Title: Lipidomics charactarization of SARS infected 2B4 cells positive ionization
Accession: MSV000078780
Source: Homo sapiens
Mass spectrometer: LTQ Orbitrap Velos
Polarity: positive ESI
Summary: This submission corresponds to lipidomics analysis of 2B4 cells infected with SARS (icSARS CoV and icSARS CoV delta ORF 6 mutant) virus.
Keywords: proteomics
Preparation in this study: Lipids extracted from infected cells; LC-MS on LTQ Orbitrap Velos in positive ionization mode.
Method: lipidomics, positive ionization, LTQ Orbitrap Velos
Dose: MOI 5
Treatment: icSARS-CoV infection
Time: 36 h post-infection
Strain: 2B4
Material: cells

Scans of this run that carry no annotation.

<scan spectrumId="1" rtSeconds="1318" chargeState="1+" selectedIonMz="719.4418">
<x>478.1203 488.1978 516.2084 534.1443 544.2961 590.2708 600.3624 638.4085 656.4383</x>
<ab>53 180 113 190 1000 42 185 32 82</ab>
</scan>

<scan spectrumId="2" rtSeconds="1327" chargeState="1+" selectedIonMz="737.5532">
<x>263.2403 552.0578 561.4622 562.4366 639.6349 677.5021 678.4990 681.2740 682.2579 691.5015 702.5378 707.4081 719.5488 720.5283</x>
<ab>303 367 267 813 699 917 356 314 248 237 264 322 1000 686</ab>
</scan>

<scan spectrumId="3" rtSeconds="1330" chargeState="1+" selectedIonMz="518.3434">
<x>262.1894 389.2532 429.2737 445.1803 459.2448 461.2102 462.2372 472.3480 483.2936 499.4063 500.3656 501.2876 507.7467 509.5964</x>
<ab>440 133 129 359 148 168 630 182 293 121 1000 590 172 172</ab>
</scan>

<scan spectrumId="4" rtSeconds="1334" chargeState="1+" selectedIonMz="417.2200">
<x>119.0496 129.0255 297.0956 305.0318 311.1089 323.1358 347.1357 361.1388 375.1758 389.2269 399.2456 417.2236</x>
<ab>33 227 78 35 74 38 75 1000 57 790 227 77</ab>
</scan>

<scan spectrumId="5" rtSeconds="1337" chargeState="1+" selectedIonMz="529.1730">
<x>155.0752 339.9553 387.3494 388.2977 455.3461 456.3228 473.2980 510.4514 512.0231</x>
<ab>51 57 36 36 119 39 589 68 1000</ab>
</scan>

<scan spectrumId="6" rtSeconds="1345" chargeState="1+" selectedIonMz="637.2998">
<x>184.0718 185.0755 259.1671 337.0208 353.1842 393.0827 469.1132 525.1752 581.2365 637.2910</x>
<ab>704 43 76 174 77 260 124 699 1000 45</ab>
</scan>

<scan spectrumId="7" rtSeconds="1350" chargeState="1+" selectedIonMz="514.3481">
<x>270.2072 385.1271 441.2401 443.3221 497.1516 505.5769</x>
<ab>68 42 1000 42 531 77</ab>
</scan>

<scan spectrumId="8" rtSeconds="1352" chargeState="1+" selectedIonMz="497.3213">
<x>367.1874 381.2072 395.3269 441.2366 442.2063 451.3734 459.3111 461.2325 478.5648 479.3628 480.4050 497.3160</x>
<ab>62 88 38 1000 106 105 35 89 55 432 144 651</ab>
</scan>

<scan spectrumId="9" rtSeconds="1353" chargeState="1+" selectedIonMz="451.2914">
<x>315.2266 345.2370 351.2029 381.2134 415.3143 421.2806 451.2880</x>
<ab>94 61 204 133 1000 31 707</ab>
</scan>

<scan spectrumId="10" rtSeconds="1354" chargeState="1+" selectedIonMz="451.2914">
<x>351.1930 381.2205 415.3279 421.3158 433.3058</x>
<ab>83 151 1000 31 60</ab>
</scan>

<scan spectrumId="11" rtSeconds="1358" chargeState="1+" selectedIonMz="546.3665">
<x>177.0554 249.0716 403.2783 490.3777 510.5583 511.4232 528.4790 529.4279</x>
<ab>59 117 31 34 30 55 210 1000</ab>
</scan>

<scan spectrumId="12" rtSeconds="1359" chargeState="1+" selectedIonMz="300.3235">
<x>244.1933 254.2528 258.2818 270.2505 282.2496 283.2600</x>
<ab>232 45 42 130 1000 56</ab>
</scan>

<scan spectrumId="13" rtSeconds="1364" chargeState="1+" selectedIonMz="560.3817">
<x>343.1635 417.1203 419.3860 445.3518 446.4366 459.2819 487.2373 490.5332 504.3600 514.4200 524.5250 542.3516 543.3667 560.3864</x>
<ab>169 194 244 79 58 124 57 106 137 62 76 407 1000 458</ab>
</scan>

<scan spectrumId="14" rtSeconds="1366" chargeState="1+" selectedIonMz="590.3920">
<x>132.0422 177.0159 380.1876 447.2293 534.3196 555.3752 560.4709 572.3740 573.3984</x>
<ab>214 162 33 41 30 34 32 88 1000</ab>
</scan>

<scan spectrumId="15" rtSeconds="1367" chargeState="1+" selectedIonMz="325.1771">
<x>75.0448 135.0074 251.2436 255.1020 267.2388 268.1559 269.1270 279.2561 281.1823 283.2237 289.3175 297.3237 307.2322 308.2435</x>
<ab>80 140 88 83 52 119 583 51 51 85 109 110 1000 73</ab>
</scan>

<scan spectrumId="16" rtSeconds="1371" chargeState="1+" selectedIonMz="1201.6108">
<x>107.0475 133.0636 135.0793 147.0793 163.0717 173.0948 191.1051 209.1158 221.1157 233.1490 247.1632 325.1781 1131.5393 1201.6138</x>
<ab>15 24 82 19 21 25 13 77 41 148 29 22 35 1000</ab>
</scan>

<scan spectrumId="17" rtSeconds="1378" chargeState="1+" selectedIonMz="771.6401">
<x>183.9981 433.3215 459.2136 586.6617 630.6409 673.5486 680.3243 715.4951 728.5007 729.5770 735.5214 736.5587 753.5201 754.5828</x>
<ab>227 156 250 166 188 237 129 97 126 163 100 153 737 1000</ab>
</scan>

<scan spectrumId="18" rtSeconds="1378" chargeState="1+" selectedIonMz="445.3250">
<x>345.2185 346.2020 389.1995 415.3267 427.2959 428.2478 429.0727 445.3256</x>
<ab>1000 70 110 116 199 30 61 485</ab>
</scan>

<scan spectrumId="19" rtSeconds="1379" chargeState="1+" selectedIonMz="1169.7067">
<x>302.3083 536.5031 554.5140 698.6221 716.6572 860.7740 1038.7367 1067.1293 1082.7380 1083.9304 1095.7406 1106.6223 1151.7240 1152.8126</x>
<ab>44 358 74 461 155 253 48 46 144 47 52 61 1000 62</ab>
</scan>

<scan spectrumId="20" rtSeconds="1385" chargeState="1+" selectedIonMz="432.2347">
<x>171.1091 172.1050 320.9092 322.8858 342.0431 343.0161 344.0011 361.2789 375.2526 376.2613 386.2868 413.2863 414.2766 415.2330</x>
<ab>454 348 377 240 233 425 1000 183 196 345 207 158 678 895</ab>
</scan>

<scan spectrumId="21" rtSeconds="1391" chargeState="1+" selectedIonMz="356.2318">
<x>132.0225 164.1140 177.0610 180.0914 192.0829 193.0854 227.0990 299.2135 300.1767 310.2621 312.2900 328.2754 338.3123 339.2720</x>
<ab>53 67 69 570 319 63 97 96 1000 412 56 224 604 144</ab>
</scan>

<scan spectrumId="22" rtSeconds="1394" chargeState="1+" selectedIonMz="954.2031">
<x>339.9448 580.1956 598.1796 937.2075</x>
<ab>69 1000 121 102</ab>
</scan>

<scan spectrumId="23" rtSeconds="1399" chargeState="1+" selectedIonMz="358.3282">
<x>87.1097 191.0772 266.3008 270.2405 272.2837 284.3212 298.3004 299.2548 301.1678 302.1751 340.2576 341.1725 358.3252</x>
<ab>46 69 19 34 165 28 523 18 18 122 104 29 1000</ab>
</scan>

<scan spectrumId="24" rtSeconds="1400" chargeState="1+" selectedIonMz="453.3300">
<x>283.1223 311.1981 315.2266 316.2298 345.2370 351.2031 352.2063 353.2000 367.2600 382.2166 383.2106 415.3145 416.3176 417.3213</x>
<ab>161 177 303 129 120 99 283 621 1000 204 384 679 413 73</ab>
</scan>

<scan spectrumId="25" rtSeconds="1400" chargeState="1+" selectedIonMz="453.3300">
<x>195.0941 340.2008 341.2202 352.2133 353.2130 367.2770 369.2417 382.2141 383.2173 397.2628 415.3297 416.3224 434.3464 435.3278</x>
<ab>81 33 142 48 131 1000 33 93 202 276 153 88 33 78</ab>
</scan>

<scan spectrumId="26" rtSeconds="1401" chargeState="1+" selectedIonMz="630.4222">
<x>155.0240 172.0724 341.2705 342.2693 345.2512 347.1467 403.2210 459.2972 557.4293 574.3706 612.3315 613.4005</x>
<ab>60 317 73 61 40 86 433 1000 39 85 65 393</ab>
</scan>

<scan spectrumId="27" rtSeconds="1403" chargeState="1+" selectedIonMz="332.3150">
<x>91.1187 122.0328 240.2912 270.2805 276.2114 284.2747 286.2100 297.2950 299.3529 300.2705 313.2621 314.2566 315.2034 332.3173</x>
<ab>8 141 64 10 9 99 8 9 18 9 10 117 33 1000</ab>
</scan>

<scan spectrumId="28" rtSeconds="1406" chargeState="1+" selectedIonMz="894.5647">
<x>543.2917 597.2350 635.3090 653.2603 691.3738 709.2960 709.9814 747.4214 765.3386 803.5625 821.3290 859.5082</x>
<ab>47 73 31 394 96 1000 33 234 896 72 71 61</ab>
</scan>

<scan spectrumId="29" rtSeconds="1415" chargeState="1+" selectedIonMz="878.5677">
<x>527.2958 583.4429 619.4654 637.2919 675.4255 693.3584 731.4364 749.3751 750.0113 787.5273 805.4006 843.5775 860.6498 861.5944</x>
<ab>109 36 48 94 57 423 342 1000 36 122 157 96 81 48</ab>
</scan>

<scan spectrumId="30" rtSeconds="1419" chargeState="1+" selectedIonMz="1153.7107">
<x>682.4623 700.8029 805.6074 850.2945 862.7753 887.5204 888.2698 1038.5472 1079.4735 1098.5471 1118.6530 1135.7224 1136.7441 1153.7128</x>
<ab>140 136 199 134 169 134 149 131 359 193 154 591 183 1000</ab>
</scan>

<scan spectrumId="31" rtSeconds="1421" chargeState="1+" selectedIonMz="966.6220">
<x>819.4982 837.4779 838.2170 875.5618 893.5468 931.6328 949.6277</x>
<ab>331 1000 30 506 935 238 105</ab>
</scan>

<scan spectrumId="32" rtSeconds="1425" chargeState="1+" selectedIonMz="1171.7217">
<x>385.4464 538.5317 556.5620 718.6805 810.5670 859.5643 880.8326 1017.5172 1018.6702 1086.7511 1110.0349 1124.9965 1153.8539 1154.8975</x>
<ab>73 143 393 120 43 48 110 48 45 52 50 50 1000 475</ab>
</scan>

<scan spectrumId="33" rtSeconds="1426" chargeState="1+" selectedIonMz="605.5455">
<x>135.0312 151.1355 247.1729 249.2585 265.1995 266.1728 267.2157 321.2217 531.5914 535.3508 549.4802 587.3763 588.4376 605.5495</x>
<ab>19 28 66 20 362 24 121 55 62 18 30 83 37 1000</ab>
</scan>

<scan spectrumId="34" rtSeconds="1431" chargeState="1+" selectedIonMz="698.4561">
<x>518.5021 520.5806 536.5739 564.2929 569.4053 600.6137 607.3917 625.3595 663.4609 668.4432 680.4975 681.4254</x>
<ab>297 34 123 41 62 84 109 1000 86 33 207 623</ab>
</scan>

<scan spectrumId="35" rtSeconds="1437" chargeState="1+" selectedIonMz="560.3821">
<x>177.0506 227.1189 228.1046 417.1874 419.2807 471.1372 486.2529 504.2944 514.4863 524.4255 525.2961 542.3299 543.3290 551.6119</x>
<ab>118 213 102 114 171 65 66 332 47 62 65 1000 731 375</ab>
</scan>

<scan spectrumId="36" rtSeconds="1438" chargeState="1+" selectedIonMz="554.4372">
<x>211.0235 267.1041 270.2470 295.1677 304.2754 326.1728 344.1999 372.2274 413.2644 506.4464 510.4353 536.3958 537.3829 554.4454</x>
<ab>298 143 66 176 31 23 170 24 32 54 73 84 79 1000</ab>
</scan>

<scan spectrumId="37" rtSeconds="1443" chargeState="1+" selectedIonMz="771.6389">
<x>183.9777 408.3402 432.1647 433.2751 459.2657 460.3378 461.3321 599.4902 630.6111 673.5923 735.5209 736.4933 753.5375 754.5070</x>
<ab>258 141 150 261 346 208 206 210 205 243 106 111 1000 396</ab>
</scan>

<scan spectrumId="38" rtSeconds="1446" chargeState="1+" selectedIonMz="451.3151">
<x>233.1927 351.1937 353.3257 369.2629 381.2028 395.2268 413.3264 415.3031 416.3459 423.2861 432.4026 433.3428 434.3038 451.3170</x>
<ab>16 54 12 20 57 84 24 108 15 21 11 88 18 1000</ab>
</scan>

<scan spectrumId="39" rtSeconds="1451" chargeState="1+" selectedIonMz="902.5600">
<x>297.3299 471.3135 627.8618 642.6194 685.5895 717.6637 813.7839 846.4794 859.0601 860.1793 866.7097 867.8054 884.6401 885.6885</x>
<ab>100 107 74 168 133 66 72 145 69 63 121 109 1000 546</ab>
</scan>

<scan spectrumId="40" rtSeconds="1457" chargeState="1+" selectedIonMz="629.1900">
<x>171.0744 223.0066 269.1535 270.1757 341.2741 342.2777 343.2540 345.2537 371.0751 372.0714 594.2477 610.4039 611.4066 612.3638</x>
<ab>69 59 60 54 1000 913 132 130 64 140 67 79 243 78</ab>
</scan>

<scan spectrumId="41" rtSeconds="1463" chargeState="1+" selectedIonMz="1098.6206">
<x>289.0758 549.3024 573.4001 741.4431 793.3371 833.4560 857.4449 909.5280 965.4969 983.5264 1081.5848</x>
<ab>142 344 107 45 74 1000 387 69 61 124 83</ab>
</scan>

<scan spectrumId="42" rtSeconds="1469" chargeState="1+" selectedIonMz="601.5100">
<x>203.1151 204.1116 269.1678 270.1841 271.1689 313.2399 314.2383 315.2332 583.3478</x>
<ab>31 35 49 91 40 594 1000 579 32</ab>
</scan>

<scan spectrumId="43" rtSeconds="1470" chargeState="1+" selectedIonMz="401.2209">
<x>345.1573 383.2820 401.2221</x>
<ab>1000 60 411</ab>
</scan>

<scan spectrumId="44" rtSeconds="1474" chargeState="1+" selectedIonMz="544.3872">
<x>184.0304 270.2084 383.2802 401.1855 457.2005 487.3028 488.2923 497.4313 498.3807 509.3328 525.5348 526.3901 527.3571 535.5303</x>
<ab>182 136 143 124 160 179 701 118 121 319 205 1000 618 147</ab>
</scan>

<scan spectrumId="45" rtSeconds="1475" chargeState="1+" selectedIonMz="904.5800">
<x>286.9370 287.9877 640.5468 644.5853 648.3479 662.4894 832.5386 844.6473 848.7319 869.5526 875.5833 886.6285 887.7554 904.5847</x>
<ab>954 159 123 131 72 51 48 61 51 52 57 780 449 1000</ab>
</scan>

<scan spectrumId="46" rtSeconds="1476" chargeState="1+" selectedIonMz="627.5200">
<x>203.1230 269.1834 270.1754 339.2632 340.2751 341.2917 627.5291</x>
<ab>45 72 42 368 600 1000 65</ab>
</scan>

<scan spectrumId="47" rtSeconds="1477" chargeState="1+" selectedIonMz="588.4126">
<x>132.0450 392.2606 532.3245 553.2940 570.4213 571.3491 588.4186</x>
<ab>1000 60 79 40 166 355 123</ab>
</scan>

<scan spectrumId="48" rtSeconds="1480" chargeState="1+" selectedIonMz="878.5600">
<x>184.0513 286.9515 510.4766 579.6523 594.3591 621.6424 693.5396 712.3748 737.6281 749.2418 842.7097 843.7484 860.5900 861.5932</x>
<ab>122 193 320 104 112 118 238 110 127 199 268 114 1000 408</ab>
</scan>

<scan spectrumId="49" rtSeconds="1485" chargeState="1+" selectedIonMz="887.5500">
<x>184.0719 228.2762 259.1635 269.2249 283.0171 293.3376 340.2905 369.2757 465.0677 555.7489 621.0296 627.5193 642.0652 681.1981</x>
<ab>1000 69 91 69 316 64 88 107 61 69 62 212 63 83</ab>
</scan>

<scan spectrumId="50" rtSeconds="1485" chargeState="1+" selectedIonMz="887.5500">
<x>625.5661 626.5395 627.5415 869.5814</x>
<ab>170 234 1000 168</ab>
</scan>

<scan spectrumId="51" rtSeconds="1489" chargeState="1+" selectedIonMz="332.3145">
<x>74.0780 122.0207 195.2101 196.0738 240.2313 261.1046 275.1460 276.2215 284.2623 297.2222 304.2372 313.2978 314.2598 315.2147</x>
<ab>67 1000 62 133 318 58 53 118 819 93 49 91 838 124</ab>
</scan>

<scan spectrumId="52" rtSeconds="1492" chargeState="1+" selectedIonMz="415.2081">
<x>119.0547 126.9830 133.0352 277.0673 279.0834 295.0981 359.2232 397.3156</x>
<ab>1000 69 51 70 37 271 38 105</ab>
</scan>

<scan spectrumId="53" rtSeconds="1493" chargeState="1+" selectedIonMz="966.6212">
<x>545.3831 639.4436 763.4401 781.4473 785.5023 803.5778 819.5063 837.5637 841.6212 859.5485 875.5144 897.6127 915.6030 931.6007</x>
<ab>227 217 182 258 406 416 366 366 807 386 279 1000 191 491</ab>
</scan>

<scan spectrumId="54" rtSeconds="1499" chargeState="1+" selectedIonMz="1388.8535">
<x>313.2260 401.2605 455.2674 513.4052 601.3571 713.4650 729.4897 801.5118 841.5565 913.5818 1041.7246 1113.7041 1241.7701</x>
<ab>300 93 55 591 80 834 46 37 48 1000 40 767 71</ab>
</scan>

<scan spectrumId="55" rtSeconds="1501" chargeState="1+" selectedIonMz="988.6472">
<x>255.1235 313.2178 401.2326 513.3475 513.9808 601.3254 641.4194 713.4730 841.5363 971.6053</x>
<ab>53 686 90 1000 37 32 35 952 92 35</ab>
</scan>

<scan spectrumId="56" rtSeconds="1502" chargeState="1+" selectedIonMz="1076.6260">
<x>313.2280 401.1925 513.3542 529.3111 601.3481 713.5020 729.4199 801.4447 841.6105 913.5948 929.5876 1041.6461 1058.8188 1059.6758</x>
<ab>384 502 741 125 749 826 292 731 86 1000 203 571 115 115</ab>
</scan>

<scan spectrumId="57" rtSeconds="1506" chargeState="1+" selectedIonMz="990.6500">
<x>255.0740 313.1867 314.2021 315.1995 401.1770 402.2457 513.3733 514.3604 515.3578 713.4620 714.4726 715.4624 843.5878 973.6328</x>
<ab>48 527 412 143 61 56 463 756 579 193 581 1000 109 63</ab>
</scan>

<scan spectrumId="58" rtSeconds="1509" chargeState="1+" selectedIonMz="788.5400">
<x>184.0396 313.2276 313.8397 401.2338 513.3665 513.9960 603.5845 641.4000 771.5728</x>
<ab>40 827 40 37 1000 44 291 47 135</ab>
</scan>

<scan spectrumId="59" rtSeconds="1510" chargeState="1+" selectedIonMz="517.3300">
<x>347.1362 348.1408 349.1438 403.1983 404.2031 405.2061 460.2650 461.2697 517.3270</x>
<ab>46 145 178 85 560 1000 84 346 43</ab>
</scan>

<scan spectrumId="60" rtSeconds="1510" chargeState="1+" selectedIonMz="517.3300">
<x>404.2046 405.2140 459.3279 460.3033 461.2350 461.8565</x>
<ab>69 46 145 1000 726 44</ab>
</scan>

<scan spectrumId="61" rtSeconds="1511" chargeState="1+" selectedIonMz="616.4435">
<x>270.3151 298.2553 329.3523 341.3344 342.3935 515.3420 560.3542 573.4131 580.1945 581.4426 597.8464 598.5511 599.4476 607.6118</x>
<ab>56 78 65 115 96 141 128 70 55 139 258 438 242 1000</ab>
</scan>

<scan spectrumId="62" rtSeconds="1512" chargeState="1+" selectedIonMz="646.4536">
<x>132.0543 184.0598 367.3410 399.3507 437.3805 503.3622 535.4080 590.4283 610.6542 611.4218 627.4999 628.5065 629.4189 637.4222</x>
<ab>766 103 143 106 312 148 130 355 104 252 108 1000 709 154</ab>
</scan>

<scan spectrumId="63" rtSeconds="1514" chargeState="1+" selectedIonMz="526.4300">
<x>195.1368 196.1400 270.2774 271.2807 272.2840 281.1728 282.1765 342.2255 343.2287 507.4210 508.4236 526.4343</x>
<ab>254 170 442 551 45 65 70 28 45 907 188 1000</ab>
</scan>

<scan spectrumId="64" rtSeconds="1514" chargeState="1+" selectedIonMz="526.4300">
<x>270.2980 271.3017 507.5029 508.5054 526.4323</x>
<ab>160 203 1000 218 853</ab>
</scan>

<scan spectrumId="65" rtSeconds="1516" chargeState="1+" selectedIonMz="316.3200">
<x>260.2426 270.2928 296.3365 297.2974 298.3197</x>
<ab>51 105 59 317 1000</ab>
</scan>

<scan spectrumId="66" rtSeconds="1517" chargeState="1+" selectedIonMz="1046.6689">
<x>401.4119 601.4658 603.5490 622.3524 625.5207 781.2248 805.6646 853.6331 961.5452 1000.4561 1011.5751 1014.9174 1028.5383 1037.5325</x>
<ab>164 356 177 147 184 155 179 167 150 309 258 158 1000 233</ab>
</scan>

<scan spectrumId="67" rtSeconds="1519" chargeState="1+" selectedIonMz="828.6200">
<x>184.0424 296.3161 314.2796 627.6878 628.6796 629.5823 643.5756 687.6585 741.5128 810.5582 811.5112</x>
<ab>32 48 1000 36 74 777 150 36 31 177 71</ab>
</scan>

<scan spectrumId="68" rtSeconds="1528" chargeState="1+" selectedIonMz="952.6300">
<x>710.4677 711.4390 749.5201 766.4666 767.4349 804.5104 805.4928 821.9250 822.6061 823.5297 861.5706 878.7435 879.5644 917.6406</x>
<ab>120 163 88 346 632 81 329 71 385 1000 106 49 115 141</ab>
</scan>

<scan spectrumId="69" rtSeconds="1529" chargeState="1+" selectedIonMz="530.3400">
<x>270.2223 389.2606 408.3653 409.2876 417.2578 418.3126 456.3545 473.2971 474.2970 475.2623 511.4433 512.4684 513.3402</x>
<ab>60 256 53 67 39 30 34 371 614 315 64 233 1000</ab>
</scan>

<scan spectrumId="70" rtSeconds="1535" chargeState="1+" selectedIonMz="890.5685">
<x>505.2731 506.3906 548.6008 609.5328 630.6399 631.5201 649.5473 705.6730 761.5115 834.6454 854.7841 855.6772 872.6526 873.5798</x>
<ab>221 184 99 191 163 173 68 230 81 173 108 153 1000 212</ab>
</scan>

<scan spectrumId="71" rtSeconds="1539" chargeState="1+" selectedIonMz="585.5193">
<x>171.0811 203.1608 225.2173 241.2062 269.1967 271.2106 281.2177 287.2021 297.1224 298.1478 299.2382 353.2706 567.4956 585.5262</x>
<ab>104 300 102 88 1000 151 239 217 592 538 192 138 126 184</ab>
</scan>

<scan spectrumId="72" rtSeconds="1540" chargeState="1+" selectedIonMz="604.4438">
<x>183.9921 247.2346 265.1770 266.2021 319.2831 321.2216 341.2816 342.2509 466.1060 466.8286 517.4017 548.3900 586.4057 587.4670</x>
<ab>148 164 733 282 212 197 238 181 248 150 263 155 1000 625</ab>
</scan>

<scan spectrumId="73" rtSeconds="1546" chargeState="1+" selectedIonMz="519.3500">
<x>406.2252 444.2932 445.2895 461.3646 462.3032 463.2407 500.3456 501.3312</x>
<ab>44 132 66 157 1000 508 69 41</ab>
</scan>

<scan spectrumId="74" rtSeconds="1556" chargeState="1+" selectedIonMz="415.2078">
<x>91.0687 119.0645 127.0207 133.0281 247.1092 277.1158 279.1405 295.1301 359.2076 397.3214</x>
<ab>30 1000 72 56 30 74 33 271 31 102</ab>
</scan>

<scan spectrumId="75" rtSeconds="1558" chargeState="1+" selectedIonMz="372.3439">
<x>129.0525 270.2551 283.2530 316.2464 354.3010 372.3401</x>
<ab>540 1000 31 64 34 815</ab>
</scan>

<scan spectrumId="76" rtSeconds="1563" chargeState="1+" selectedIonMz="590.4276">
<x>303.1322 313.3015 314.3029 420.2338 449.4101 475.3673 476.3126 572.3635 573.4399</x>
<ab>62 61 104 42 36 34 134 96 1000</ab>
</scan>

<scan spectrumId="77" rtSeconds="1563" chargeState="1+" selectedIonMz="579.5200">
<x>239.2040 240.1873 241.1743 248.1700 265.2112 266.2154 267.2001 270.2380 322.2459 337.2498 505.4994 523.4048 561.4387 562.4608</x>
<ab>85 115 43 50 170 247 113 1000 68 75 64 60 60 370</ab>
</scan>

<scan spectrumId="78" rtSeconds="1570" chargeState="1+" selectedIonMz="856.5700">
<x>183.9980 259.1687 280.9513 283.0536 545.3458 577.4776 599.4889 657.5593 671.6217 820.6954 821.6458 837.6679 838.5845 839.6661</x>
<ab>380 231 107 106 114 189 111 121 160 212 191 97 1000 325</ab>
</scan>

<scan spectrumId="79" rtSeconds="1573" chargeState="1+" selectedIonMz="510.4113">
<x>270.2396 492.4093 493.3885</x>
<ab>154 1000 186</ab>
</scan>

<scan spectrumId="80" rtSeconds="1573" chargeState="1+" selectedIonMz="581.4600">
<x>237.1102 270.2770 271.2804 281.1364 337.1981 338.2014 562.4424 563.4458 581.4561</x>
<ab>28 598 359 19 33 23 20 60 1000</ab>
</scan>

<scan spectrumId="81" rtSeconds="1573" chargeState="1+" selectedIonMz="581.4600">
<x>270.2591 271.2560 337.1975 338.1947 371.0443 525.3246 562.4921 563.4725</x>
<ab>1000 725 59 50 62 155 69 377</ab>
</scan>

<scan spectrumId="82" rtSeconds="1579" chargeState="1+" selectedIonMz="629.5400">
<x>203.1228 269.1864 270.1887 341.3024 342.2820 343.2764 629.5468</x>
<ab>37 54 66 724 1000 411 53</ab>
</scan>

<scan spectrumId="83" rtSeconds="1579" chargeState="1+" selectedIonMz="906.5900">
<x>534.5771 622.5972 624.5880 646.6233 650.5877 721.5774 755.7537 846.5840 860.5736 862.5295 870.8774 888.5670 889.6745 896.8706</x>
<ab>87 87 109 417 123 116 108 92 121 100 155 1000 795 121</ab>
</scan>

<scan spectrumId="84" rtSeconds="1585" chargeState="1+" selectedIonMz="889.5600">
<x>342.3426 343.2930 344.2936 627.5715 628.5962 629.5815 871.6080 872.5806</x>
<ab>37 43 33 193 322 1000 112 49</ab>
</scan>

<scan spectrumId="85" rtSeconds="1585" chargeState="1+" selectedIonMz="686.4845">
<x>175.0928 193.1133 211.1250 228.1658 347.1672 403.2366 459.3044 613.4151 668.6738 669.5228</x>
<ab>91 75 44 1000 39 133 257 43 35 719</ab>
</scan>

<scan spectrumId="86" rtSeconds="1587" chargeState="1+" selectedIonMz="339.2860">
<x>83.0981 95.0827 97.0867 109.0756 121.0697 135.0474 149.1167 163.1261 247.2377 265.2442 283.1429 321.2773 322.2975 323.1727</x>
<ab>85 197 110 143 205 240 141 103 511 1000 724 293 93 90</ab>
</scan>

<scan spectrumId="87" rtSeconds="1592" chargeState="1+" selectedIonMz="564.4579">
<x>270.2885 321.1932 546.5023 564.4578</x>
<ab>395 86 184 1000</ab>
</scan>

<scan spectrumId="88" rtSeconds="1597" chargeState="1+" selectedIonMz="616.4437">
<x>298.3461 327.3620 328.2956 341.3740 342.3676 345.3537 346.3801 560.4832 570.5331 573.4512 581.5289 598.3324 599.3390 607.6161</x>
<ab>111 233 187 274 116 174 87 114 179 92 173 795 648 1000</ab>
</scan>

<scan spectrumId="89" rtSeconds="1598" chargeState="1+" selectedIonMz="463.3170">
<x>197.0334 337.0410 341.3150 355.2536 363.1593 389.4231 406.2927 407.2051 417.3210 425.2697 427.2785 435.2924 445.3008 446.1977</x>
<ab>51 68 79 80 49 64 43 745 70 205 94 178 1000 203</ab>
</scan>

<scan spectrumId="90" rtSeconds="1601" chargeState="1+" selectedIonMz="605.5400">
<x>135.0482 247.2036 263.1966 264.2098 265.2195 266.2226 267.2227 319.2384 320.2492 321.2531 530.5339 531.5226 549.4213 587.4595</x>
<ab>112 193 183 191 1000 341 416 186 234 270 184 193 137 190</ab>
</scan>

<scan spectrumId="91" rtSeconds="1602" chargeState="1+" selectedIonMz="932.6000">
<x>119.9862 154.1309 161.9300 184.0725 203.0290 253.1113 286.9880 287.9881 325.0779 347.2084 441.0344 478.2479 565.5300 807.3763</x>
<ab>47 56 53 137 52 58 1000 84 54 56 63 62 58 58</ab>
</scan>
